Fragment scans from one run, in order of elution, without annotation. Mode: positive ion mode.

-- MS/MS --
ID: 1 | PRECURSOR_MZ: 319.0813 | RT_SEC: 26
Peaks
130.063:3.9
132.078:3.4
142.064:26.7
143.071:13.1
144.079:18.2
158.059:3.1
160.075:100.0
161.082:3.0

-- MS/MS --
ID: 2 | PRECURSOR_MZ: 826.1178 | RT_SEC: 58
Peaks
188.069:26.5
189.073:2.1
205.098:10.0
206.100:2.2
540.005:2.9
622.029:100.0
623.032:9.2
624.037:3.3

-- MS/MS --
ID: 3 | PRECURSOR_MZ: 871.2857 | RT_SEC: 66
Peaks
130.050:1.5
145.032:12.4
162.058:19.8
163.060:1.4
164.057:2.8
228.065:1.4
274.073:2.9
291.101:100.0
292.105:19.8
293.101:7.7

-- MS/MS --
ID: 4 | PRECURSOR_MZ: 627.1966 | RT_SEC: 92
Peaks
166.089:7.2
222.042:7.2
240.051:11.2
305.080:5.5
333.078:11.5
351.088:58.9
352.092:11.9
369.098:10.8
477.990:7.8
498.155:5.9
542.013:9.6
624.034:100.0
625.033:26.6
627.198:6.4

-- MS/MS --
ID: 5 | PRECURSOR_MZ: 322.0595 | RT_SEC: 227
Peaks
73.012:10.8
79.052:5.6
80.048:5.4
102.966:100.0
103.973:22.9
104.962:10.8
108.041:5.5
111.025:31.6
126.054:19.7
145.014:6.0

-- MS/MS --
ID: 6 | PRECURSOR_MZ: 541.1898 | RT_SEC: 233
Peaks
203.051:4.5
216.072:8.8
331.099:3.8
347.094:30.4
348.107:5.6
541.190:100.0

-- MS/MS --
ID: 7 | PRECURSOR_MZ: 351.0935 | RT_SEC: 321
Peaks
123.013:9.4
123.078:10.5
124.022:8.4
124.086:26.2
139.008:4.7
155.003:4.5
186.034:7.1
197.097:3.1
204.044:11.6
211.095:8.6
309.048:9.6
310.055:100.0
311.056:14.5
312.052:14.4
351.096:3.7

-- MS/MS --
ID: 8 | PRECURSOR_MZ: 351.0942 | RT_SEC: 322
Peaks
122.070:2.1
123.013:6.6
123.078:14.3
124.018:5.8
124.086:32.8
125.087:2.2
126.000:2.5
139.008:3.2
149.014:2.0
155.002:5.6
186.033:2.0
186.971:2.7
204.043:23.4
211.097:12.1
212.096:2.0
213.115:3.2
309.046:4.5
310.054:100.0
311.059:16.5
312.051:8.5
351.099:3.4

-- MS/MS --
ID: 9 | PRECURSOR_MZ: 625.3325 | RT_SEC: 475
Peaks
289.943:1.1
331.954:1.6
351.961:1.4
393.970:3.2
413.975:2.2
415.974:2.1
455.987:3.1
475.990:3.2
477.989:4.7
478.991:1.3
540.008:13.3
541.009:2.6
558.016:4.5
622.029:100.0
623.032:25.8
625.334:1.4

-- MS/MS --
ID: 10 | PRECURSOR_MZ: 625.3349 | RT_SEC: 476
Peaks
287.945:1.1
289.941:1.0
331.954:1.7
351.955:1.2
393.970:2.7
413.976:1.8
415.972:2.1
455.987:3.0
475.993:3.1
477.988:5.2
540.006:13.9
541.009:2.3
558.018:5.4
559.023:1.4
622.028:100.0
623.031:25.8
625.332:1.4

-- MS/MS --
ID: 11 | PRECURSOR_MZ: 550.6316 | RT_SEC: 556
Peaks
216.062:4.0
380.390:6.5
411.386:15.3
412.382:4.1
550.627:100.0

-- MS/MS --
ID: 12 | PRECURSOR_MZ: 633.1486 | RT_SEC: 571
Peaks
223.063:6.3
286.008:3.9
287.006:5.1
299.059:8.0
300.063:4.7
301.060:5.2
355.073:7.0
356.069:9.7
357.072:10.0
358.065:6.2
360.025:3.5
361.032:3.7
373.093:4.0
633.152:100.0

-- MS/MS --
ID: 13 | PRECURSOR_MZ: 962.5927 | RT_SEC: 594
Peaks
681.348:6.5
682.349:2.8
683.363:3.8
684.368:1.2
799.534:1.7
962.590:100.0

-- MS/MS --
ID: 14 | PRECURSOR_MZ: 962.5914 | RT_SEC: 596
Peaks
681.346:13.0
682.367:2.9
683.355:4.3
684.363:2.4
736.554:2.5
799.526:2.6
962.593:100.0

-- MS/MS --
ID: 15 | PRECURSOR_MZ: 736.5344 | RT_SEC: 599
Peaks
482.311:0.8
736.534:100.0

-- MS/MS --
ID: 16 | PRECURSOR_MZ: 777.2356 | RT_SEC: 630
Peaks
184.072:100.0
185.073:4.9
285.004:5.5
299.065:12.1
355.072:10.5
356.067:4.4
357.069:9.1
359.028:7.4
371.103:4.7

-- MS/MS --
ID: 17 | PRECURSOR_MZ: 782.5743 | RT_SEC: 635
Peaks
184.072:100.0
185.076:11.4
186.085:3.2
782.567:10.6

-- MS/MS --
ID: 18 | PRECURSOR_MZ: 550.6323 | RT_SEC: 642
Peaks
173.990:4.9
216.002:5.5
262.254:5.6
550.629:100.0

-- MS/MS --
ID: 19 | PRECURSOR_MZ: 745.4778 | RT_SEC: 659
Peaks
148.997:100.0
149.131:6.8
167.006:7.3
465.238:4.7
467.249:8.7
597.489:22.0
598.486:14.5
599.490:5.6
619.467:71.1
620.477:30.9
621.478:9.3
637.484:6.8
745.482:94.4

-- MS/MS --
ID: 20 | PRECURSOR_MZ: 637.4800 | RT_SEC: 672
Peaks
283.264:10.3
311.298:9.1
335.259:7.0
634.522:5.4
637.482:100.0

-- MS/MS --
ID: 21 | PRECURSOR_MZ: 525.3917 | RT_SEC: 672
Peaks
190.900:7.4
270.299:4.7
298.339:9.4
522.596:100.0
523.602:55.4
525.390:72.6

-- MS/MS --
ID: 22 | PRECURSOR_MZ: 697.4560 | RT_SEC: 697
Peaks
80.948:33.3
82.944:5.6
337.266:4.7
639.498:100.0
640.498:45.6
641.506:10.3
695.546:4.3

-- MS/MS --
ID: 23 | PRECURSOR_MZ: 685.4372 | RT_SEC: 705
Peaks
215.999:2.8
685.435:100.0

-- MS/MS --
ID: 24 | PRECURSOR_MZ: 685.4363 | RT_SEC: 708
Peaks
685.437:100.0

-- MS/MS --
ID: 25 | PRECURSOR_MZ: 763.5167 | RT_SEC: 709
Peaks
101.071:100.0
173.985:5.9
487.227:5.5

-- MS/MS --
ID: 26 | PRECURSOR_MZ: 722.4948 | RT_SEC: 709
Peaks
439.200:2.0
495.263:12.8
496.271:5.2
551.328:13.3
552.338:4.0
597.490:5.7
598.485:1.5
607.387:14.4
608.391:5.3
663.455:9.9
664.457:3.4
685.436:100.0
686.440:21.7
703.445:1.5

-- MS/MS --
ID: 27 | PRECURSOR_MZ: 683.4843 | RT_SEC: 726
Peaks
615.498:100.0
616.500:40.0
617.504:5.9

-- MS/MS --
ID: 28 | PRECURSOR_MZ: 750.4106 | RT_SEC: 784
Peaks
148.996:10.2
237.983:2.4
295.899:3.0
467.251:2.0
599.502:2.7
600.506:1.9
621.485:12.8
622.486:5.6
709.381:100.0
710.387:45.6
711.382:54.4
712.385:18.9
713.394:2.7
747.494:11.5
748.498:5.8

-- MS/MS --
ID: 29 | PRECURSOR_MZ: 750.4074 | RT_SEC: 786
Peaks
148.997:14.6
158.967:1.8
295.884:1.7
467.255:3.8
599.509:4.4
600.503:1.8
621.480:8.4
622.490:7.7
623.491:2.2
693.372:2.0
709.380:100.0
710.386:46.4
711.381:45.1
712.382:14.5
713.398:2.2
747.494:12.6
748.494:4.7

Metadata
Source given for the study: food metagenome
Instrument: maXis
Method: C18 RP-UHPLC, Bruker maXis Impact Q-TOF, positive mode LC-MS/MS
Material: food and beverage
Extract: ethanol
Data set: Global Foodomics dataset 3500
Accession: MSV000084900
